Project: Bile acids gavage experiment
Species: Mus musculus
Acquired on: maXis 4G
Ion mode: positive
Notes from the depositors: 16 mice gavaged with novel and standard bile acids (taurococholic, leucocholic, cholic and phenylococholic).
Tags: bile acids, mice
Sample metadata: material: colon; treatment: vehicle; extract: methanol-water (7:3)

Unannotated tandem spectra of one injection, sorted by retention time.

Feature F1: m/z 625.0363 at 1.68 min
(393.9703,4)
(455.9908,5)
(475.9903,5)
(477.9877,7)
(540.0027,14)
(558.0164,4)
(622.0267,100)
(623.0314,26)

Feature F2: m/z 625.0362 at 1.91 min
(475.9912,4)
(477.9886,7)
(540.0044,14)
(541.0048,4)
(558.0193,5)
(622.0272,100)
(623.0310,25)

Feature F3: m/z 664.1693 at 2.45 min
(159.0606,12)
(177.0308,30)
(184.0972,20)
(231.0425,12)
(259.1101,14)
(261.1238,25)
(293.0954,58)
(325.1020,12)
(335.0737,17)
(359.1070,12)
(437.1520,97)
(438.1559,29)
(548.1837,11)
(566.1927,100)
(567.1981,19)
(568.2009,12)
(622.0231,35)
(623.0080,13)

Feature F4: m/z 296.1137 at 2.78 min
(84.0797,3)
(107.0891,4)
(108.0053,4)
(108.9971,100)
(110.0026,3)
(110.9954,3)
(120.0802,9)
(127.0047,21)
(129.0010,4)
(135.9822,4)
(136.0073,31)
(138.0028,6)
(145.0192,3)
(165.9965,4)
(182.0114,31)

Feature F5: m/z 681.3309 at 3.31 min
(136.0775,26)
(183.1458,9)
(211.1417,25)
(226.1542,16)
(247.1297,12)
(251.1001,30)
(279.0970,46)
(280.1021,7)
(326.1726,6)
(344.1786,100)
(345.1832,16)
(542.2885,6)
(543.2896,7)
(600.8136,5)
(617.3239,6)
(622.0325,8)
(672.8394,5)
(681.3262,13)

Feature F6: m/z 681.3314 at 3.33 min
(136.0770,14)
(183.1494,26)
(207.1093,14)
(211.1404,18)
(212.1441,9)
(227.1091,8)
(247.1220,10)
(251.1022,25)
(279.0981,41)
(326.1622,11)
(344.1776,100)
(345.1833,28)
(542.2743,15)
(542.7981,9)
(612.3384,15)
(617.3481,10)
(622.0248,22)
(681.3217,10)

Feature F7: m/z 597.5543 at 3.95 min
(120.0821,10)
(129.1029,14)
(176.1049,5)
(177.1046,5)
(181.0964,11)
(221.1293,100)
(222.1274,18)
(226.1188,7)
(226.1529,7)
(227.1585,7)
(245.1308,5)
(249.1241,17)
(331.1607,16)
(373.2224,8)
(443.2184,6)
(462.2681,4)
(474.2606,5)
(574.2794,4)

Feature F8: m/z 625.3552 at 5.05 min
(290.9225,5)
(331.9489,3)
(415.9753,5)
(475.9890,4)
(477.9768,3)
(540.0018,17)
(540.9935,4)
(558.0176,5)
(622.0262,100)
(623.0300,29)

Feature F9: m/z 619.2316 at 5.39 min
(148.0041,22)
(250.9065,10)
(292.9214,11)
(351.9566,15)
(353.9506,12)
(373.9594,12)
(393.9699,32)
(395.2603,9)
(455.9871,34)
(476.0003,16)
(477.9879,56)
(484.2528,15)
(502.2517,19)
(520.2645,14)
(538.2780,11)
(540.0068,100)
(558.0194,28)
(559.0148,11)

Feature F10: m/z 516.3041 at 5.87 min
(86.0984,8)
(87.1007,5)
(104.1080,20)
(125.0008,6)
(133.1001,5)
(134.0853,3)
(146.9820,3)
(156.0688,3)
(184.0149,4)
(184.0715,100)
(187.1386,4)
(230.2514,3)
(258.1090,3)
(309.2315,4)
(516.3076,13)

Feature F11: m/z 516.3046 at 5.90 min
(86.0986,8)
(104.1085,33)
(124.0511,5)
(124.1186,5)
(124.9991,6)
(133.0569,5)
(180.9749,6)
(184.0728,100)
(246.1545,5)
(255.1177,5)
(259.1162,5)
(271.0966,5)
(312.2570,5)
(331.2448,5)
(455.2251,6)
(456.2161,8)
(500.7465,6)
(516.3032,9)

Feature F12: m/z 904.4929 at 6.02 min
(104.1079,10)
(431.2158,15)
(490.2883,100)
(491.2926,22)
(492.3018,3)

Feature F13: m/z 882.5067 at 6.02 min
(104.1070,12)
(184.0729,17)
(450.2950,4)
(468.3059,100)
(469.3098,22)
(470.3094,4)
(490.2875,5)

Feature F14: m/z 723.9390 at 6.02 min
(104.1077,21)
(105.1101,6)
(146.9897,4)
(429.9304,3)
(431.2137,15)
(437.1912,8)
(438.2064,6)
(468.3078,8)
(490.2875,100)
(491.2902,31)
(492.2872,6)
(607.2364,3)

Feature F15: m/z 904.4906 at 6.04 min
(104.1072,16)
(431.2137,19)
(432.2163,4)
(490.2880,100)
(491.2920,22)
(492.2931,6)

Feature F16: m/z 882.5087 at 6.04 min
(104.1086,19)
(184.0734,19)
(450.2957,5)
(468.2496,3)
(468.3060,100)
(469.3116,28)
(470.3150,7)
(490.2877,4)

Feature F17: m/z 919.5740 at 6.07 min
(97.0951,17)
(104.1091,21)
(184.0744,25)
(344.1410,18)
(468.3095,100)
(469.3152,20)
(490.2924,39)
(500.2708,15)
(502.2890,16)
(516.3085,31)
(546.2412,15)
(559.2952,20)
(561.2565,15)
(652.2894,17)
(735.1252,16)

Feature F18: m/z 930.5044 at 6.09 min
(86.0948,4)
(104.1082,17)
(146.9863,8)
(156.0761,4)
(184.0726,22)
(272.1245,4)
(333.2322,5)
(457.1854,6)
(457.2312,26)
(458.2338,14)
(490.2786,10)
(494.3276,11)
(516.3033,100)
(517.3098,37)
(518.3109,9)
(540.2818,5)
(540.3193,5)
(628.2772,6)

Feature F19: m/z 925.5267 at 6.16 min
(311.2545,3)
(413.2032,8)
(431.2117,20)
(432.2126,5)
(452.2737,6)
(457.2282,6)
(474.2566,100)
(475.2599,23)
(476.2707,3)
(494.3353,3)
(516.3026,15)
(517.3000,4)
(518.3229,9)
(540.3037,9)
(922.0093,27)
(923.0060,9)

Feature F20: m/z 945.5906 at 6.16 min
(104.1069,6)
(184.0728,14)
(476.3121,4)
(494.3224,100)
(495.3254,24)
(496.3292,5)

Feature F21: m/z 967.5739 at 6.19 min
(104.1070,31)
(184.0742,9)
(457.2300,11)
(474.2845,7)
(475.2979,4)
(476.2897,6)
(476.3167,5)
(482.3207,5)
(494.3221,27)
(495.3285,11)
(516.3050,100)
(517.3073,19)
(518.3007,4)
(540.3073,3)
(552.2358,3)

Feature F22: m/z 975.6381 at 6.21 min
(104.1071,7)
(184.0730,79)
(185.0712,7)
(186.0582,6)
(245.1357,5)
(278.1575,6)
(311.2563,6)
(464.2805,5)
(482.3216,95)
(483.3256,31)
(484.3241,5)
(494.3238,100)
(495.3255,33)
(504.3235,5)
(516.3076,38)
(517.3216,8)
(583.2166,8)
(975.6494,31)

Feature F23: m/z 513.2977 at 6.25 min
(104.1077,39)
(146.9817,5)
(311.2584,5)
(457.2298,100)
(458.2354,7)

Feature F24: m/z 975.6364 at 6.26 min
(104.1088,28)
(105.1115,5)
(128.0780,4)
(184.0708,17)
(312.2693,3)
(370.2781,3)
(457.2193,5)
(482.3185,8)
(483.3259,4)
(494.3242,100)
(495.3256,50)
(496.3336,22)
(497.3435,4)
(516.3068,36)
(517.3052,15)
(518.3068,3)
(803.7619,3)

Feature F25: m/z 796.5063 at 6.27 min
(104.1076,23)
(457.2289,39)
(458.2345,11)
(516.3033,100)
(517.3083,29)
(518.3167,4)

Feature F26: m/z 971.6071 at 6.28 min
(104.1073,19)
(184.0735,13)
(337.2685,6)
(457.2239,7)
(482.2823,8)
(482.3224,30)
(483.3350,5)
(485.3123,5)
(494.3215,100)
(495.2816,7)
(495.3272,12)
(504.3042,19)
(516.3107,28)
(520.3333,5)
(542.3375,6)
(579.3273,5)
(581.3237,5)
(660.1953,7)

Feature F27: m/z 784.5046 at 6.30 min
(104.1063,21)
(184.0721,7)
(445.2292,43)
(446.2357,9)
(504.3044,100)
(505.3110,26)
(506.3128,4)
(542.3154,4)

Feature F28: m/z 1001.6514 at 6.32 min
(104.1084,19)
(184.0732,100)
(385.2772,4)
(482.2723,7)
(482.3201,96)
(483.3232,26)
(484.3264,5)
(504.3060,16)
(505.3097,6)
(516.3025,6)
(520.3345,86)
(521.3417,25)
(522.3448,8)
(542.3159,8)
(543.3207,4)
(566.3127,7)
(665.3904,4)
(1001.6559,27)

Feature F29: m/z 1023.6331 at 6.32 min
(104.1063,15)
(184.0720,60)
(482.3188,77)
(483.2425,6)
(483.3251,13)
(494.3206,5)
(504.3016,42)
(505.3059,11)
(520.3412,18)
(542.2708,4)
(542.3214,36)
(543.3268,11)
(544.3354,100)
(545.2899,4)
(545.3389,25)
(546.3469,5)
(566.3199,5)
(1023.6457,15)

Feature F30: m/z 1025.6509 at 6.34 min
(104.1079,12)
(184.0728,100)
(185.0749,12)
(478.3170,5)
(482.3220,32)
(500.2813,6)
(502.2884,5)
(504.3020,16)
(505.2754,5)
(505.3051,6)
(516.3047,7)
(526.2941,5)
(542.3156,18)
(544.3378,70)
(545.3401,38)
(546.3483,11)
(548.2718,6)
(1025.6517,5)

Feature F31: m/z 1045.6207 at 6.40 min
(104.1072,10)
(184.0727,9)
(520.3367,100)
(521.3408,51)
(522.3430,19)
(523.3452,4)
(542.3162,17)
(543.3185,4)
(544.3356,11)
(568.3358,4)
(1041.6788,9)
(1042.6729,4)

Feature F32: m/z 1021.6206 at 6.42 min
(104.1084,44)
(184.0691,17)
(425.2778,4)
(479.3349,4)
(482.3264,5)
(507.2411,5)
(520.3350,100)
(521.3416,27)
(522.3456,4)
(542.3219,28)
(543.3221,11)
(544.3347,49)
(545.3403,22)
(566.3162,14)
(567.3184,11)
(568.3429,29)
(569.3340,11)
(590.3123,4)

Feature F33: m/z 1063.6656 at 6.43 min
(104.1076,33)
(105.1119,4)
(184.0728,14)
(483.2425,8)
(502.3254,4)
(520.3385,92)
(521.3397,29)
(522.3403,7)
(542.3182,83)
(543.3265,20)
(544.3387,100)
(545.3392,24)
(546.3474,6)
(566.3280,6)
(569.3463,4)
(590.3057,5)
(1061.6567,11)
(1063.6740,32)

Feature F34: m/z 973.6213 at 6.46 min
(104.1069,10)
(184.0716,31)
(459.2557,6)
(466.3317,3)
(496.3354,28)
(497.3383,6)
(498.2633,3)
(502.3326,4)
(508.3317,9)
(518.3198,40)
(519.3273,11)
(520.3375,100)
(521.2758,4)
(521.3378,30)
(530.3245,4)
(542.3166,8)
(544.3387,4)

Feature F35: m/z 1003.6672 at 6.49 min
(104.1080,8)
(184.0722,87)
(185.0752,4)
(459.2488,4)
(496.3372,100)
(497.3398,29)
(498.3443,8)
(506.3578,4)
(508.3345,56)
(509.3390,16)
(510.3450,6)
(518.3191,38)
(519.3232,10)
(991.6741,5)
(1003.6702,12)

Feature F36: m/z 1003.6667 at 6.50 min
(104.1087,6)
(184.0722,100)
(185.0730,9)
(459.2409,8)
(496.3369,88)
(497.3375,26)
(498.3481,5)
(506.3574,9)
(507.3552,4)
(508.3365,48)
(509.3412,12)
(510.3508,5)
(518.3169,52)
(519.3214,8)
(520.3239,4)
(546.3552,5)
(991.6740,5)
(1003.6739,12)

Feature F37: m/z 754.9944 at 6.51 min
(104.1114,4)
(184.0731,100)
(185.0757,8)
(186.0773,4)
(459.2455,9)
(460.2482,4)
(462.2961,4)
(478.3263,4)
(496.2786,4)
(496.3348,87)
(497.3420,25)
(499.3361,4)
(518.2613,6)
(518.3180,94)
(519.3223,17)
(520.3259,6)

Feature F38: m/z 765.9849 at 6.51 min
(104.1068,10)
(146.9828,5)
(184.0729,18)
(459.2470,24)
(460.2516,4)
(488.3110,8)
(496.3346,14)
(518.3195,100)
(519.2484,4)
(519.3226,26)
(520.3337,8)
(530.3129,3)
(542.3287,5)
(543.3233,5)

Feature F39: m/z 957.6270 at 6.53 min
(184.0727,86)
(185.0748,4)
(478.3323,3)
(496.3371,100)
(497.3414,27)
(498.3467,8)
(508.3398,7)
(518.3203,5)
(568.3384,3)

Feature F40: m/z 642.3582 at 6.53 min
(122.0595,7)
(134.0604,5)
(140.0720,15)
(152.0706,16)
(170.0830,9)
(188.0917,65)
(189.0940,6)
(206.0999,12)
(220.0382,9)
(294.0696,6)
(339.2876,100)
(340.2905,28)
(540.3077,10)
(541.3083,4)
(558.3199,29)
(559.3146,6)
(606.3419,4)

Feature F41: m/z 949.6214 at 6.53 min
(184.0726,81)
(185.0752,6)
(496.3366,100)
(497.3417,26)
(498.3441,4)

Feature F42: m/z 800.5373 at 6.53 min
(146.9834,13)
(184.0728,11)
(313.2794,8)
(459.2463,33)
(460.2444,6)
(518.3192,100)
(519.3208,30)
(520.3253,7)

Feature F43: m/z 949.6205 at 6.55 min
(184.0724,67)
(185.0753,4)
(496.3375,100)
(497.3416,28)
(498.2537,3)
(498.3417,5)

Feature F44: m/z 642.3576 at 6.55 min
(122.0606,9)
(140.0713,11)
(152.0701,7)
(170.0783,6)
(188.0922,51)
(206.1024,15)
(220.0360,11)
(265.2576,3)
(276.0619,5)
(339.2882,100)
(340.2926,22)
(540.3016,6)
(541.3076,4)
(558.3132,23)
(559.3134,7)

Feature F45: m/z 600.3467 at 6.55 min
(93.0706,7)
(122.0620,36)
(140.0742,14)
(152.0718,30)
(155.0074,9)
(170.0854,15)
(188.0901,100)
(189.0886,7)
(220.0353,48)
(250.0486,7)
(276.0568,25)
(314.2785,8)
(337.2590,11)
(338.2715,15)
(463.2711,8)
(516.3077,52)
(517.3069,35)
(546.3187,8)

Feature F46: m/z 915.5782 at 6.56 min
(198.0508,8)
(282.2778,8)
(313.2694,39)
(314.2668,10)
(393.2319,7)
(415.2143,6)
(433.2266,12)
(436.2756,25)
(437.2917,5)
(454.2910,100)
(455.2969,16)
(462.2937,67)
(463.2962,22)
(464.3017,5)
(466.3315,7)
(476.2719,59)
(477.2651,12)
(518.3159,8)

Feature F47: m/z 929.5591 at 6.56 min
(313.2711,3)
(415.2216,5)
(433.2295,13)
(434.2353,4)
(436.2772,3)
(454.2918,4)
(476.2729,100)
(477.2764,25)
(478.2774,4)

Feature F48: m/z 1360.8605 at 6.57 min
(436.2789,6)
(454.2924,100)
(455.2964,18)
(456.2994,6)
(496.3373,5)
(497.3380,3)
(907.5904,11)
(908.5838,9)

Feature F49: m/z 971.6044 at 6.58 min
(104.1083,9)
(459.2432,9)
(496.3373,18)
(497.3400,5)
(518.3193,100)
(519.3213,30)
(520.3293,8)

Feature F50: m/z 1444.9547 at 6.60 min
(496.3356,12)
(991.6724,100)
(992.6736,53)
(993.6801,14)
(994.6923,4)

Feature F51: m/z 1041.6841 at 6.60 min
(104.1082,11)
(184.0721,13)
(496.3377,100)
(497.3418,24)
(498.3444,3)
(518.3165,3)
(546.3540,81)
(547.3570,23)
(649.4595,3)
(1041.6902,45)

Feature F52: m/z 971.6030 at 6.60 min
(104.1078,14)
(184.0720,13)
(478.3270,5)
(496.3383,100)
(497.3424,10)
(518.3232,31)
(519.3178,10)

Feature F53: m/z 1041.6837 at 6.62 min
(104.1080,7)
(184.0726,10)
(496.3367,100)
(497.3401,28)
(498.3424,4)
(546.3526,94)
(547.3561,29)
(548.3589,5)
(599.4392,4)
(1041.6873,72)

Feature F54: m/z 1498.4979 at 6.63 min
(496.3441,8)
(991.6689,100)
(992.6774,57)
(993.6722,17)
(1013.6412,3)
(1041.7031,5)
(1042.6938,4)

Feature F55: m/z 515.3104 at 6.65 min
(104.1076,35)
(146.9823,5)
(313.2709,6)
(459.2448,100)
(460.2480,7)

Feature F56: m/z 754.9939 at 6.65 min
(104.1073,25)
(184.0758,8)
(459.2463,12)
(496.3371,93)
(497.3415,23)
(498.3482,4)
(510.3568,3)
(518.3184,100)
(519.3255,17)
(520.3226,6)

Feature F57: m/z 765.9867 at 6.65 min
(104.1075,26)
(184.0722,9)
(459.2436,13)
(478.3269,3)
(496.3362,23)
(497.3384,7)
(518.3183,100)
(519.3229,22)
(520.3258,6)
(522.3555,8)
(544.3359,4)

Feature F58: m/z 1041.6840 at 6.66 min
(104.1068,32)
(184.0731,43)
(459.2471,9)
(485.2576,8)
(496.3380,88)
(497.3416,32)
(498.3456,4)
(518.3182,100)
(519.3225,23)
(522.3539,53)
(523.3574,15)
(544.3359,72)
(545.3386,16)
(546.3522,74)
(547.3580,27)
(548.3531,4)
(1039.6660,22)
(1041.6833,39)

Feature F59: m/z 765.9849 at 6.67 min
(104.1082,25)
(184.0716,15)
(459.2487,15)
(460.2481,4)
(478.3241,6)
(496.3377,54)
(497.3465,13)
(518.2544,6)
(518.3187,100)
(519.3204,33)
(520.3286,4)
(522.3496,12)
(523.3508,4)
(544.3326,13)
(545.3490,5)
(763.4740,3)

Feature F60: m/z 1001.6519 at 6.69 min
(104.1072,8)
(184.0728,77)
(185.0748,6)
(459.2477,6)
(496.3352,13)
(497.3386,5)
(504.3451,3)
(518.3202,53)
(519.3207,24)
(520.3298,4)
(522.3530,100)
(523.3558,30)
(524.3590,4)
(544.3384,4)
